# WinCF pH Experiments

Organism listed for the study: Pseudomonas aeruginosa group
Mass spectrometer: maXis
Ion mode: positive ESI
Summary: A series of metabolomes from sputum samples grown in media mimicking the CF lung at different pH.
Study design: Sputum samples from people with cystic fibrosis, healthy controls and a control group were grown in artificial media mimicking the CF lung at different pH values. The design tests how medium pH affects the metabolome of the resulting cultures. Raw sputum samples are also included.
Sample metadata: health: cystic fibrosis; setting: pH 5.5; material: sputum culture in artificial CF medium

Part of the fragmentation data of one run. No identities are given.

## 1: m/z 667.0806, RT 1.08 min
[112.0522, 11]; [152.0574, 17]; [173.0893, 11]; [203.0513, 10]; [209.0776, 10]; [261.1053, 10]; [263.8911, 9]; [310.1022, 7]; [314.9421, 9]; [320.9879, 12]; [324.1259, 10]; [326.9412, 7]; [369.0610, 9]; [461.1211, 5]; [474.0414, 8]; [487.9433, 9]; [500.1107, 8]; [511.0653, 7]; [542.0930, 7]; [547.3819, 8]; [550.9360, 10]; [574.2541, 10]; [576.2422, 10]; [622.0261, 100]; [622.3104, 7]; [623.0287, 20]; [624.0670, 8]; [654.8881, 8]

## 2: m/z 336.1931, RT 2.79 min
[103.0558, 11]; [104.0612, 9]; [115.0514, 8]; [120.0804, 100]; [121.0844, 8]; [124.0875, 8]; [129.1111, 8]; [144.0991, 10]; [148.1260, 9]; [151.0873, 9]; [156.0854, 12]; [157.0829, 8]; [166.0848, 10]; [173.0525, 10]; [186.1650, 10]; [199.0125, 8]; [211.0740, 8]; [211.1490, 8]; [221.0631, 8]; [223.1130, 9]; [228.9945, 12]; [240.1084, 9]; [242.0311, 8]; [276.1420, 8]; [281.1256, 8]; [282.0363, 9]; [314.8737, 9]; [315.8833, 10]

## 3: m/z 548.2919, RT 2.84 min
[116.0727, 15]; [118.0880, 14]; [126.0592, 16]; [129.1036, 13]; [136.0755, 19]; [141.0704, 18]; [170.1000, 15]; [173.0964, 15]; [180.1098, 14]; [183.1477, 14]; [187.1456, 27]; [197.1263, 36]; [203.0607, 17]; [203.1033, 16]; [214.1199, 14]; [215.1409, 19]; [221.0751, 100]; [229.1209, 24]; [231.9092, 16]; [310.2137, 17]; [330.1701, 16]; [334.1616, 18]; [339.1688, 17]; [353.2149, 14]; [383.1923, 17]; [414.1989, 17]; [513.6651, 13]; [514.8010, 14]

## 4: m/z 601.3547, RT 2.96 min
[116.0706, 17]; [127.0847, 17]; [130.0563, 18]; [155.0812, 24]; [156.0730, 25]; [173.0941, 16]; [185.1655, 17]; [190.8481, 17]; [198.0853, 16]; [199.1811, 19]; [217.1191, 100]; [218.1242, 20]; [226.1248, 24]; [227.1183, 19]; [227.1778, 34]; [256.1310, 33]; [274.1440, 56]; [274.1833, 25]; [275.1430, 35]; [315.1700, 15]; [341.2168, 21]; [357.1762, 23]; [375.1887, 27]; [376.1937, 21]; [416.2017, 18]; [442.2337, 20]; [468.2291, 17]; [480.2890, 16]

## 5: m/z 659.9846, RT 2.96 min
[116.0685, 75]; [140.0924, 30]; [141.0988, 24]; [228.1380, 24]; [244.1664, 32]; [247.1261, 25]; [295.1475, 24]; [301.1642, 26]; [316.1482, 36]; [318.1235, 30]; [353.1889, 35]; [366.0196, 26]; [379.1798, 23]; [382.1194, 26]; [401.2347, 26]; [411.2295, 32]; [414.2704, 29]; [424.9416, 25]; [429.2345, 100]; [430.0254, 25]; [430.2484, 24]; [447.0161, 25]; [479.2571, 27]; [514.0754, 23]; [581.2626, 32]; [600.3319, 39]; [656.3633, 26]; [658.3732, 24]

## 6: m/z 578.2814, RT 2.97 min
[116.0728, 10]; [120.0772, 12]; [127.0511, 12]; [135.9544, 10]; [136.0808, 10]; [153.0581, 10]; [171.0735, 10]; [173.0865, 13]; [185.1249, 11]; [195.1198, 11]; [197.0920, 10]; [215.1363, 18]; [231.0981, 100]; [243.0929, 11]; [243.1363, 11]; [245.1209, 12]; [246.0804, 11]; [259.0278, 12]; [311.1774, 12]; [318.1247, 18]; [334.1723, 11]; [348.1810, 12]; [394.1705, 26]; [416.2098, 11]; [426.1881, 14]; [473.6773, 12]; [479.1919, 12]; [550.2498, 11]

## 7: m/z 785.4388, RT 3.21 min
[110.0703, 10]; [134.0627, 7]; [166.0462, 8]; [173.0967, 8]; [186.0753, 9]; [204.0974, 10]; [243.1267, 10]; [266.1200, 9]; [298.1668, 7]; [310.2109, 9]; [328.2371, 15]; [359.1559, 100]; [360.1588, 12]; [371.1367, 8]; [381.2880, 9]; [409.2797, 11]; [410.3420, 8]; [413.2664, 8]; [434.1527, 9]; [437.1690, 8]; [479.9662, 9]; [480.0228, 11]; [484.0422, 10]; [544.1996, 8]; [547.2133, 10]; [602.8861, 9]; [603.2781, 8]; [638.2378, 7]

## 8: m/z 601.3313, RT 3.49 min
[118.0664, 18]; [120.0806, 14]; [127.0901, 18]; [130.0857, 21]; [141.1053, 23]; [187.1052, 26]; [188.1118, 16]; [203.1044, 50]; [204.0975, 18]; [213.1669, 20]; [227.8887, 17]; [256.1341, 14]; [263.1308, 16]; [266.9866, 14]; [270.1806, 32]; [272.1753, 36]; [276.1682, 24]; [277.1204, 15]; [282.1896, 14]; [300.1707, 100]; [301.1744, 27]; [301.2184, 15]; [316.1410, 16]; [327.9405, 17]; [331.8723, 15]; [355.0703, 16]; [374.1721, 14]; [481.3130, 14]

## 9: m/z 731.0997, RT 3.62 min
[56.9691, 10]; [112.0647, 15]; [159.0946, 29]; [207.8059, 12]; [261.0855, 10]; [274.1371, 14]; [297.0860, 11]; [302.1721, 10]; [329.0501, 13]; [354.8380, 9]; [355.0620, 30]; [356.0730, 17]; [357.0702, 25]; [360.1486, 10]; [376.6601, 10]; [377.0478, 100]; [378.0499, 18]; [379.0399, 14]; [380.9505, 10]; [385.1989, 10]; [399.0301, 11]; [428.2709, 12]; [437.0112, 10]; [448.0461, 11]; [482.1899, 12]; [550.9677, 13]; [583.2575, 10]; [642.9571, 10]

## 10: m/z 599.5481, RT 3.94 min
[117.1502, 8]; [133.0887, 10]; [140.1410, 18]; [167.0827, 8]; [203.1388, 9]; [221.1339, 8]; [223.0194, 8]; [228.1348, 11]; [255.1489, 8]; [257.1882, 10]; [283.1554, 12]; [289.1202, 14]; [315.1239, 9]; [361.0356, 8]; [363.0439, 8]; [368.1025, 9]; [385.6985, 10]; [400.8864, 10]; [431.0150, 8]; [433.0063, 8]; [438.2047, 9]; [460.4221, 10]; [486.4229, 10]; [487.4321, 14]; [488.4167, 13]; [503.2441, 10]; [522.2513, 10]; [599.5460, 100]

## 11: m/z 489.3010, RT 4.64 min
[107.0900, 17]; [124.1207, 13]; [134.0283, 13]; [136.0610, 14]; [177.0922, 11]; [211.0970, 14]; [243.0588, 14]; [253.0957, 14]; [262.1467, 13]; [271.1865, 16]; [293.0034, 12]; [340.2534, 12]; [351.2379, 16]; [375.0071, 12]; [375.1996, 11]; [412.2573, 13]; [413.2690, 20]; [414.2724, 13]; [419.2528, 12]; [431.2711, 11]; [431.3413, 13]; [434.0786, 13]; [453.2746, 15]; [470.3477, 11]; [474.2486, 11]; [475.1927, 11]; [487.6662, 14]; [489.2976, 100]

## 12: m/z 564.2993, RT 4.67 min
[109.1049, 15]; [111.0779, 13]; [135.0936, 14]; [184.0717, 14]; [188.1173, 15]; [195.1171, 13]; [205.0842, 17]; [211.0883, 15]; [213.1554, 12]; [237.1543, 14]; [250.1413, 14]; [268.2094, 13]; [287.0118, 15]; [319.2364, 14]; [347.1890, 14]; [348.9468, 12]; [361.2096, 13]; [386.1673, 12]; [390.7039, 13]; [411.0352, 13]; [413.2909, 16]; [414.2969, 22]; [437.1902, 13]; [488.2977, 14]; [504.2611, 100]; [505.2763, 21]; [522.2662, 41]; [546.2610, 12]

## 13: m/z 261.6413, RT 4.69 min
[100.8680, 23]; [107.1064, 20]; [117.0750, 23]; [129.1375, 20]; [141.9927, 18]; [144.0018, 21]; [147.0658, 19]; [153.9520, 20]; [159.0689, 100]; [160.1016, 26]; [162.0134, 21]; [162.0527, 77]; [163.1493, 19]; [164.0620, 18]; [166.0668, 23]; [172.0780, 33]; [175.0660, 18]; [176.0857, 25]; [177.2271, 19]; [180.0165, 20]; [186.0900, 18]; [201.1738, 24]; [219.1079, 23]; [231.1471, 20]; [235.1352, 25]; [244.1279, 34]; [253.1308, 20]; [255.1457, 20]

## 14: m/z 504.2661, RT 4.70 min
[129.1014, 10]; [132.1067, 9]; [147.1164, 13]; [174.0553, 8]; [178.0802, 9]; [184.0716, 10]; [189.0426, 8]; [191.1089, 8]; [193.0069, 8]; [199.1554, 8]; [231.1078, 9]; [245.0803, 8]; [245.1799, 9]; [253.1332, 9]; [260.1582, 10]; [290.1893, 8]; [315.1098, 10]; [331.1413, 8]; [354.2206, 10]; [355.2164, 8]; [357.2498, 8]; [439.2331, 8]; [442.2711, 9]; [487.2446, 8]; [488.3050, 9]; [488.7683, 17]; [502.2013, 8]; [504.2623, 100]

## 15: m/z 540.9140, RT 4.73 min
[109.0090, 13]; [152.9999, 18]; [182.0732, 14]; [200.9533, 21]; [200.9857, 10]; [210.0696, 44]; [211.0767, 10]; [230.0393, 11]; [260.1646, 12]; [274.0267, 12]; [276.1715, 10]; [285.0249, 11]; [348.8872, 10]; [352.9480, 100]; [354.9441, 99]; [355.0013, 14]; [355.9521, 16]; [379.0349, 80]; [380.0318, 15]; [381.0308, 39]; [381.0829, 13]; [382.0362, 17]; [437.1843, 12]; [442.9221, 11]; [450.2282, 14]; [459.9510, 21]; [538.9153, 19]; [540.9102, 57]

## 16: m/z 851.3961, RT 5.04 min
[119.0839, 12]; [210.8142, 10]; [231.1262, 9]; [271.1277, 12]; [305.0576, 13]; [375.1074, 10]; [388.0956, 12]; [412.9196, 7]; [423.1857, 8]; [437.1945, 100]; [437.9643, 9]; [438.1953, 40]; [439.2006, 10]; [440.2673, 8]; [441.1979, 9]; [482.9241, 9]; [498.3915, 9]; [509.0224, 9]; [593.0732, 10]; [633.2869, 11]; [648.2610, 8]; [669.7534, 10]; [680.8384, 9]; [684.9420, 11]; [716.0535, 10]; [808.0115, 18]; [809.0093, 11]; [814.1464, 8]

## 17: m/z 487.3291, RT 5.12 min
[117.0943, 10]; [119.0881, 7]; [137.1320, 9]; [139.0708, 16]; [147.1068, 9]; [223.9837, 8]; [232.9760, 9]; [242.1546, 8]; [243.1207, 10]; [244.1698, 100]; [245.1726, 19]; [246.1750, 13]; [247.1760, 8]; [261.1434, 7]; [278.9500, 7]; [285.1256, 7]; [291.0704, 10]; [291.1077, 9]; [298.1430, 7]; [310.9669, 8]; [329.0971, 8]; [345.0699, 7]; [345.2249, 8]; [349.2698, 8]; [354.9318, 9]; [378.2667, 8]; [378.3286, 9]; [389.2160, 7]

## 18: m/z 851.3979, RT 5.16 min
[147.0682, 16]; [168.0322, 11]; [227.0164, 9]; [265.1742, 12]; [319.2945, 8]; [325.9208, 12]; [387.2774, 9]; [421.3188, 10]; [423.1895, 10]; [436.8702, 12]; [437.1939, 100]; [437.2857, 10]; [438.1299, 13]; [438.1951, 35]; [443.5430, 12]; [462.1155, 12]; [474.0797, 11]; [585.0306, 9]; [589.1051, 10]; [589.1485, 13]; [599.0127, 9]; [602.2133, 11]; [632.9114, 9]; [653.1029, 10]; [691.0259, 8]; [765.2746, 9]; [807.9952, 34]; [837.4854, 12]

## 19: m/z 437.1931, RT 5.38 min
[119.0838, 7]; [129.0698, 8]; [133.0842, 9]; [135.0809, 7]; [145.0958, 8]; [184.0744, 9]; [193.0070, 9]; [212.2104, 7]; [215.1305, 8]; [224.9815, 8]; [225.0888, 9]; [235.1322, 8]; [242.8977, 7]; [258.0083, 7]; [261.1725, 8]; [281.1356, 8]; [289.1711, 8]; [294.8607, 7]; [299.2149, 8]; [302.1931, 8]; [303.1209, 14]; [303.2168, 7]; [323.1600, 7]; [337.2040, 13]; [355.2185, 7]; [363.8703, 8]; [371.9302, 9]; [437.1959, 100]

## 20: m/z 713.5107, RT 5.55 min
[82.0993, 5]; [119.0882, 7]; [187.0719, 5]; [204.0892, 5]; [211.2136, 8]; [282.2792, 17]; [283.2846, 10]; [292.1568, 5]; [295.2193, 7]; [297.2892, 6]; [299.3064, 100]; [300.1889, 9]; [300.3083, 34]; [300.9194, 6]; [310.9111, 6]; [387.2238, 7]; [395.4291, 6]; [396.2399, 6]; [437.1984, 14]; [437.2610, 8]; [438.1980, 6]; [439.2057, 7]; [453.2113, 7]; [454.1613, 6]; [479.1311, 6]; [497.7747, 5]; [498.9418, 6]; [644.0065, 6]

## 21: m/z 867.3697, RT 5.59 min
[110.0745, 3]; [140.1488, 2]; [142.9440, 3]; [181.9499, 3]; [241.7959, 3]; [304.1102, 2]; [309.2411, 3]; [311.2562, 6]; [312.2535, 6]; [391.1360, 3]; [406.2092, 2]; [437.1878, 5]; [438.1921, 4]; [446.1085, 3]; [448.2564, 3]; [451.0130, 2]; [452.8131, 3]; [453.1669, 100]; [453.2600, 3]; [454.1720, 36]; [455.1695, 19]; [456.1683, 4]; [466.2437, 3]; [470.2914, 3]; [633.0361, 2]; [642.3474, 3]; [726.9554, 3]; [752.9191, 2]

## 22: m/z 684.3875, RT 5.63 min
[119.0838, 5]; [161.0185, 5]; [161.0362, 5]; [185.0762, 6]; [268.1688, 12]; [269.1314, 5]; [269.1765, 6]; [270.1852, 100]; [270.2380, 6]; [271.1880, 29]; [272.2005, 39]; [272.9504, 5]; [273.1996, 9]; [282.1664, 8]; [286.1740, 6]; [309.1575, 6]; [341.1010, 6]; [406.9991, 5]; [437.1912, 27]; [437.2379, 6]; [438.1994, 10]; [439.1958, 5]; [453.1731, 5]; [485.1235, 5]; [529.1289, 5]; [569.9127, 5]; [631.1425, 5]; [640.1934, 6]

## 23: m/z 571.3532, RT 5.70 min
[141.1365, 5]; [160.1067, 5]; [173.0759, 7]; [190.9853, 5]; [245.1270, 5]; [255.1267, 5]; [256.2741, 8]; [256.3028, 6]; [285.8847, 5]; [286.1802, 100]; [287.1846, 38]; [288.1938, 11]; [289.2022, 5]; [302.3035, 6]; [315.0357, 6]; [315.1628, 6]; [320.2612, 5]; [325.3145, 6]; [336.8698, 6]; [367.2107, 5]; [401.2607, 6]; [419.0979, 6]; [438.1916, 8]; [474.0492, 5]; [475.2444, 5]; [477.3441, 5]; [494.1930, 5]; [508.2284, 6]

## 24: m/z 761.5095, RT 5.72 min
[129.1012, 11]; [135.0866, 11]; [203.1219, 10]; [213.1090, 12]; [236.1269, 10]; [258.9382, 13]; [264.1233, 12]; [308.2948, 10]; [321.1655, 10]; [345.2103, 11]; [345.2805, 10]; [347.3013, 24]; [349.2328, 10]; [351.3257, 11]; [366.2021, 13]; [402.1413, 11]; [415.2249, 13]; [426.8162, 14]; [437.1933, 100]; [437.2733, 10]; [438.1940, 36]; [438.2486, 10]; [489.1465, 14]; [507.0239, 12]; [555.1658, 11]; [636.0007, 11]; [649.1365, 13]; [705.9772, 10]

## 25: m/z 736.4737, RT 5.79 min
[164.9136, 7]; [177.1134, 6]; [195.0587, 6]; [203.1049, 8]; [214.9730, 8]; [259.2421, 7]; [284.8774, 6]; [303.9752, 8]; [307.2346, 7]; [319.8239, 6]; [320.2222, 7]; [321.2730, 8]; [324.2256, 6]; [325.3222, 15]; [325.3554, 7]; [326.3182, 6]; [356.1913, 7]; [405.1645, 7]; [411.1521, 8]; [415.2006, 8]; [437.1950, 100]; [438.1950, 29]; [439.1975, 16]; [455.5415, 8]; [470.8780, 6]; [471.1584, 7]; [499.1547, 6]; [723.4443, 7]

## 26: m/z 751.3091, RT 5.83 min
[103.8909, 4]; [136.0865, 4]; [150.0653, 3]; [161.1194, 4]; [171.1358, 3]; [184.0717, 3]; [186.0782, 4]; [214.9847, 4]; [245.9806, 3]; [311.2510, 4]; [312.2583, 3]; [326.2439, 3]; [335.2179, 3]; [337.1055, 39]; [337.2330, 6]; [338.1099, 7]; [339.1077, 5]; [339.1690, 4]; [409.2238, 4]; [412.6569, 4]; [421.1393, 3]; [429.5144, 3]; [430.3635, 4]; [437.1940, 100]; [438.1948, 30]; [439.1974, 4]; [440.2112, 3]; [689.3370, 3]

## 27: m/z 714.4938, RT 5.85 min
[109.1029, 2]; [119.0872, 4]; [162.0594, 2]; [212.2075, 2]; [252.2699, 5]; [265.2558, 2]; [266.2613, 3]; [282.2800, 100]; [283.2836, 19]; [284.2840, 3]; [300.2899, 18]; [301.2922, 7]; [302.2484, 2]; [437.2001, 2]

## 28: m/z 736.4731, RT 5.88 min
[186.0890, 11]; [195.0199, 12]; [197.1883, 12]; [241.2153, 13]; [251.1231, 11]; [297.6971, 13]; [303.1475, 11]; [319.2223, 12]; [320.2509, 34]; [321.2420, 19]; [323.2493, 12]; [323.2779, 12]; [324.9993, 15]; [325.3183, 24]; [326.3265, 12]; [334.3031, 11]; [365.1454, 13]; [415.8612, 13]; [437.1927, 100]; [438.1984, 31]; [441.4941, 12]; [456.1740, 12]; [461.1846, 14]; [481.9851, 13]; [552.0230, 11]; [619.3627, 11]; [629.0020, 12]; [654.0787, 13]

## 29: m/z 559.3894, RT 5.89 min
[115.0087, 11]; [142.9489, 12]; [150.9261, 10]; [223.9808, 12]; [255.0538, 9]; [270.1858, 52]; [271.1881, 38]; [272.2020, 100]; [273.2019, 33]; [288.1973, 94]; [288.2454, 10]; [289.1991, 27]; [291.1859, 9]; [292.1656, 18]; [293.1701, 9]; [293.2212, 9]; [302.1412, 10]; [319.0530, 11]; [320.1902, 10]; [343.0237, 10]; [371.1562, 13]; [406.0132, 10]; [436.9741, 9]; [437.1938, 9]; [464.5159, 12]; [471.1628, 9]; [471.1931, 19]; [473.2001, 13]

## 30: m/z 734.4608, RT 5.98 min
[115.0706, 11]; [117.0901, 10]; [145.0910, 10]; [167.8262, 10]; [215.1393, 13]; [232.9216, 12]; [271.2291, 10]; [277.2132, 10]; [302.1758, 11]; [318.2395, 18]; [319.2309, 13]; [320.2575, 71]; [321.2580, 25]; [335.1978, 9]; [363.1503, 11]; [383.1110, 12]; [425.2367, 10]; [435.2349, 10]; [437.1925, 100]; [437.2710, 14]; [438.1957, 21]; [477.9743, 17]; [501.1686, 9]; [510.9075, 10]; [561.3325, 11]; [601.1407, 12]; [653.5146, 19]; [689.3447, 10]

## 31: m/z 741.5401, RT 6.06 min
[105.1059, 3]; [228.7417, 3]; [259.2612, 3]; [292.2143, 3]; [310.3093, 13]; [311.3167, 4]; [325.3328, 2]; [325.3826, 3]; [327.3379, 100]; [328.3395, 24]; [329.3487, 10]; [353.1999, 3]; [391.1681, 3]; [412.2328, 2]; [415.2153, 4]; [416.2542, 3]; [425.2036, 2]; [437.1953, 12]; [438.1953, 3]; [439.1872, 3]; [482.2467, 3]; [489.6960, 2]; [494.9754, 3]; [504.7926, 3]; [551.1357, 2]; [560.2071, 3]; [602.5057, 2]; [636.0705, 3]

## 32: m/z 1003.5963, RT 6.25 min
[120.9631, 7]; [158.9593, 8]; [339.2881, 100]; [340.2920, 34]; [341.2935, 8]; [342.3796, 7]; [355.1528, 7]; [385.2420, 7]; [387.2812, 8]; [394.7335, 7]; [462.2971, 12]; [478.2653, 8]; [480.3079, 93]; [481.3133, 35]; [482.3213, 9]; [496.3357, 10]; [518.3599, 7]; [522.4059, 7]; [525.2829, 7]; [526.3204, 7]; [528.3168, 7]; [546.2868, 7]; [561.2569, 7]; [568.2766, 9]; [569.3527, 7]; [682.3428, 7]; [704.2300, 8]; [725.0383, 10]

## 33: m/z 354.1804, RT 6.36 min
[104.1077, 82]; [106.0884, 83]; [109.0986, 71]; [112.0899, 69]; [118.0988, 86]; [130.0589, 82]; [133.1001, 86]; [139.0379, 69]; [154.0235, 77]; [166.9131, 78]; [169.1574, 67]; [205.0100, 90]; [250.1788, 71]; [256.0609, 73]; [263.0484, 71]; [266.0422, 77]; [278.7972, 82]; [287.1261, 69]; [293.2073, 64]; [297.3060, 64]; [299.7375, 96]; [301.2261, 65]; [304.1830, 88]; [309.1677, 64]; [315.0603, 100]; [317.1855, 79]; [352.1434, 91]; [352.2180, 88]

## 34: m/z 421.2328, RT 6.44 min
[95.0866, 13]; [101.0597, 10]; [110.0745, 11]; [120.9652, 12]; [123.0775, 10]; [135.1166, 13]; [136.1027, 13]; [146.9826, 53]; [164.9926, 21]; [173.0053, 12]; [175.0769, 12]; [203.0488, 20]; [213.1524, 10]; [221.0531, 100]; [222.0584, 14]; [225.1573, 12]; [239.0672, 16]; [247.0772, 13]; [249.1518, 13]; [297.0559, 13]; [309.9897, 11]; [319.1949, 15]; [321.1440, 66]; [322.1467, 11]; [322.3206, 14]; [323.1538, 13]; [385.1677, 12]; [421.2371, 57]

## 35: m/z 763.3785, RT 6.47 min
[104.1098, 7]; [105.0693, 7]; [131.0716, 9]; [133.0880, 14]; [154.9031, 9]; [155.0367, 7]; [163.0732, 7]; [163.1062, 7]; [183.1854, 7]; [184.0706, 12]; [221.1458, 11]; [224.8950, 7]; [305.0852, 9]; [327.2859, 9]; [365.1343, 17]; [365.2176, 8]; [366.1445, 11]; [418.2765, 7]; [421.2342, 100]; [422.2344, 40]; [422.2760, 7]; [423.2345, 8]; [463.1845, 7]; [468.3624, 8]; [568.2861, 7]; [675.3513, 7]; [684.4838, 7]; [707.3564, 7]

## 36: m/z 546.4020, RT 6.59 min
[104.1105, 8]; [120.9674, 7]; [121.0678, 13]; [124.9984, 13]; [133.0877, 11]; [151.1043, 8]; [161.9935, 9]; [165.0942, 10]; [177.1123, 11]; [179.0895, 7]; [184.0735, 100]; [199.0347, 9]; [209.1172, 7]; [247.2052, 12]; [251.1229, 10]; [290.9550, 7]; [291.1924, 12]; [291.2307, 11]; [293.0746, 8]; [313.1580, 7]; [337.2605, 7]; [373.2421, 7]; [376.7526, 8]; [379.1650, 23]; [380.1726, 7]; [399.2682, 7]; [471.1107, 7]; [485.2807, 8]

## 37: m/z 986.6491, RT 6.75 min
[133.0840, 3]; [173.1438, 2]; [199.0122, 3]; [305.0571, 3]; [341.3061, 40]; [342.3050, 15]; [343.3132, 3]; [355.9583, 3]; [364.2777, 4]; [421.2639, 7]; [458.7157, 2]; [461.2480, 2]; [464.3122, 30]; [465.3203, 7]; [466.3145, 3]; [478.2257, 2]; [482.1226, 3]; [482.3233, 100]; [483.3285, 35]; [484.3306, 8]; [485.3243, 4]; [504.3050, 12]; [505.3131, 4]; [506.3211, 3]; [508.3221, 2]; [527.3252, 6]; [528.3558, 3]; [779.1214, 3]

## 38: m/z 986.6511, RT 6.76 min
[198.0549, 3]; [210.9236, 4]; [212.0741, 3]; [216.0555, 3]; [252.9374, 4]; [310.3118, 5]; [341.3057, 25]; [342.3154, 8]; [342.3500, 3]; [343.3364, 3]; [365.2781, 3]; [385.2300, 3]; [414.0265, 3]; [443.2480, 4]; [450.2661, 3]; [457.2440, 4]; [464.3104, 21]; [465.3160, 8]; [466.4110, 4]; [468.3276, 3]; [481.5396, 3]; [482.3230, 100]; [483.3298, 33]; [484.3282, 11]; [504.3057, 27]; [505.3122, 7]; [550.3518, 3]; [647.3362, 4]

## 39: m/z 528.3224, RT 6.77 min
[117.0900, 12]; [121.0658, 13]; [126.9154, 12]; [133.0896, 14]; [163.0705, 12]; [165.0845, 13]; [167.9825, 12]; [169.0483, 34]; [173.0131, 12]; [173.0968, 13]; [185.9893, 20]; [187.0577, 21]; [188.0517, 17]; [193.1256, 11]; [211.1320, 89]; [211.1719, 12]; [270.3096, 12]; [291.2274, 16]; [341.3089, 12]; [357.1877, 52]; [358.1848, 11]; [381.2624, 100]; [382.2661, 39]; [465.2353, 71]; [466.2395, 21]; [477.1398, 13]; [526.2905, 17]; [528.3258, 45]

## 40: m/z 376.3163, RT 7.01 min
[111.0841, 84]; [111.1197, 68]; [115.9592, 61]; [119.0902, 80]; [120.0379, 65]; [135.1129, 67]; [136.1212, 77]; [141.0562, 59]; [149.1267, 72]; [153.1260, 85]; [158.9918, 66]; [160.1242, 100]; [174.0789, 74]; [176.9149, 71]; [182.0813, 70]; [182.1000, 67]; [184.0742, 77]; [197.9901, 72]; [204.9361, 88]; [208.1814, 57]; [217.1116, 71]; [243.0183, 74]; [267.2497, 55]; [292.2313, 65]; [314.0591, 78]; [317.3012, 93]; [334.2956, 62]; [352.1845, 57]

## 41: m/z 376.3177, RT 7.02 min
[93.0674, 83]; [95.0821, 66]; [97.0655, 62]; [107.1002, 89]; [108.0919, 56]; [109.0986, 68]; [121.1161, 74]; [135.1165, 57]; [136.0076, 83]; [137.1342, 63]; [145.1005, 60]; [153.1253, 100]; [174.0553, 79]; [195.0919, 67]; [197.0821, 70]; [223.1187, 63]; [233.0731, 65]; [250.0688, 61]; [281.0121, 62]; [283.0450, 63]; [289.2115, 72]; [291.1280, 60]; [308.2213, 65]; [317.1455, 63]; [320.2505, 66]; [326.2149, 67]; [342.0669, 87]; [347.1989, 66]

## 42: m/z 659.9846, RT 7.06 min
[60.0431, 17]; [125.0391, 12]; [133.0866, 100]; [177.1122, 75]; [178.1176, 14]; [179.1162, 13]; [184.0715, 13]; [239.1420, 15]; [239.1911, 13]; [283.1741, 13]; [283.2424, 18]; [303.1865, 14]; [321.2370, 22]; [327.2066, 19]; [329.2197, 13]; [347.2184, 14]; [351.2191, 12]; [360.1071, 12]; [371.2206, 14]; [376.3038, 12]; [377.2297, 13]; [379.2725, 15]; [380.3611, 13]; [415.2554, 25]; [459.2818, 50]; [460.3181, 17]; [541.3252, 13]; [599.5039, 17]

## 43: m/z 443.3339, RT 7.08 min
[105.0693, 6]; [124.0874, 8]; [139.0849, 7]; [149.1268, 8]; [169.0722, 8]; [172.0993, 7]; [173.0759, 8]; [183.1074, 7]; [189.1246, 6]; [191.1777, 6]; [216.9272, 6]; [239.1605, 7]; [243.1393, 9]; [267.1913, 11]; [269.0890, 6]; [270.3262, 7]; [281.1721, 6]; [284.1665, 8]; [316.2011, 8]; [328.9241, 6]; [353.1291, 7]; [355.2277, 6]; [376.3208, 8]; [403.1880, 9]; [403.3479, 9]; [409.2839, 6]; [441.3269, 12]; [443.3331, 100]

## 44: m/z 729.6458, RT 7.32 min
[116.0685, 5]; [129.0698, 5]; [156.1822, 5]; [201.0139, 4]; [248.0894, 5]; [305.2206, 6]; [329.2378, 5]; [339.2860, 6]; [345.2250, 4]; [360.3336, 5]; [363.1122, 5]; [370.2773, 5]; [372.3020, 6]; [374.3033, 28]; [375.1918, 4]; [375.3105, 4]; [376.3196, 100]; [376.3748, 6]; [377.2677, 46]; [377.3214, 25]; [378.2700, 14]; [378.3252, 7]; [378.9359, 6]; [379.4391, 5]; [381.7076, 4]; [417.2647, 5]; [442.3046, 5]; [536.3317, 4]

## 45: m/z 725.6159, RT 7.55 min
[133.1024, 5]; [137.0574, 5]; [147.0706, 7]; [153.1325, 7]; [171.0577, 5]; [182.1644, 5]; [191.1830, 6]; [217.1760, 5]; [227.1975, 5]; [239.0804, 6]; [241.2182, 6]; [275.1224, 5]; [303.2961, 5]; [315.1944, 7]; [328.3761, 6]; [342.3169, 5]; [374.3028, 100]; [374.3573, 5]; [375.3037, 23]; [376.3150, 8]; [395.3113, 12]; [396.3622, 5]; [400.2498, 5]; [402.8947, 5]; [619.2285, 5]; [722.5056, 8]; [723.5115, 5]; [723.6094, 6]

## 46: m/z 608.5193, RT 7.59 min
[107.9659, 8]; [130.0880, 8]; [133.0864, 10]; [177.1133, 10]; [184.0726, 10]; [203.2294, 9]; [211.0871, 27]; [224.1384, 8]; [242.9347, 7]; [255.1076, 7]; [275.0693, 7]; [278.2405, 12]; [279.1580, 10]; [279.2588, 10]; [281.1299, 8]; [312.2582, 8]; [322.2135, 7]; [327.1923, 7]; [347.0592, 9]; [349.2809, 9]; [353.2669, 100]; [353.3043, 14]; [354.2716, 13]; [354.8344, 8]; [355.3019, 9]; [370.1648, 8]; [426.7462, 12]; [456.2119, 8]

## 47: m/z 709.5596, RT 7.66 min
[176.0990, 3]; [184.0729, 3]; [185.0708, 3]; [186.0755, 3]; [200.8618, 3]; [260.1134, 3]; [270.0943, 3]; [311.3002, 4]; [345.2436, 3]; [351.2555, 4]; [353.2663, 100]; [353.3497, 4]; [354.2699, 20]; [355.2679, 6]; [360.3903, 3]; [373.2248, 3]; [374.2915, 3]; [375.2651, 4]; [376.3113, 8]; [377.2694, 4]; [378.3318, 26]; [379.2833, 56]; [379.3249, 7]; [380.2870, 18]; [380.3458, 4]; [381.2894, 8]; [396.2042, 3]; [415.2817, 3]

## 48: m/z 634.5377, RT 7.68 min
[129.0676, 3]; [147.1189, 3]; [181.0850, 3]; [184.0741, 4]; [210.7794, 3]; [221.0394, 2]; [263.1196, 2]; [270.3197, 2]; [277.2099, 3]; [299.7997, 2]; [301.1400, 7]; [301.2125, 3]; [304.2599, 44]; [304.3022, 3]; [305.1999, 2]; [305.2625, 11]; [306.2653, 6]; [334.0960, 2]; [334.2470, 3]; [337.2681, 3]; [341.3029, 3]; [352.2491, 5]; [353.2672, 100]; [354.2694, 12]; [355.2737, 4]; [379.2833, 4]; [394.0941, 2]; [581.2336, 5]

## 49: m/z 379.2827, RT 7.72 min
[129.1488, 43]; [131.0010, 97]; [132.0747, 43]; [135.1131, 50]; [149.0127, 52]; [159.0683, 100]; [160.0740, 52]; [166.1462, 46]; [172.0794, 60]; [173.1334, 55]; [197.1352, 49]; [219.1726, 47]; [222.1608, 56]; [229.1387, 56]; [233.0792, 46]; [247.1291, 53]; [247.2103, 58]; [270.1862, 44]; [285.1995, 44]; [296.2548, 46]; [302.2102, 44]; [312.2406, 44]; [318.2191, 49]; [337.1986, 85]; [338.2086, 51]; [341.2403, 44]; [372.2751, 58]; [376.2205, 46]

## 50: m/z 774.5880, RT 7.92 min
[97.0302, 8]; [97.9585, 10]; [133.0890, 16]; [137.0876, 9]; [140.0732, 9]; [163.0654, 8]; [184.0740, 100]; [184.1119, 10]; [186.0763, 9]; [204.0868, 33]; [218.2082, 8]; [221.1441, 9]; [233.1124, 8]; [244.1350, 12]; [250.7764, 8]; [264.2699, 16]; [366.1443, 17]; [376.3158, 12]; [380.2484, 8]; [421.2436, 11]; [449.3300, 8]; [493.0664, 8]; [536.4942, 21]; [553.2684, 17]; [659.2841, 24]; [660.2997, 8]; [693.9734, 10]; [772.5541, 10]

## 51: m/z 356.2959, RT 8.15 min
[99.0436, 4]; [105.0855, 7]; [109.1007, 9]; [123.0753, 5]; [131.0055, 5]; [139.1121, 5]; [147.0826, 5]; [159.0658, 4]; [160.0714, 4]; [172.0948, 4]; [174.0631, 4]; [177.2058, 6]; [185.0842, 5]; [194.0743, 4]; [195.1169, 6]; [201.1632, 5]; [269.1134, 5]; [273.2228, 4]; [295.1962, 11]; [300.1851, 6]; [303.0711, 5]; [310.3187, 6]; [331.2122, 8]; [333.2408, 4]; [335.2426, 5]; [354.2840, 4]; [354.4080, 4]; [356.2941, 100]
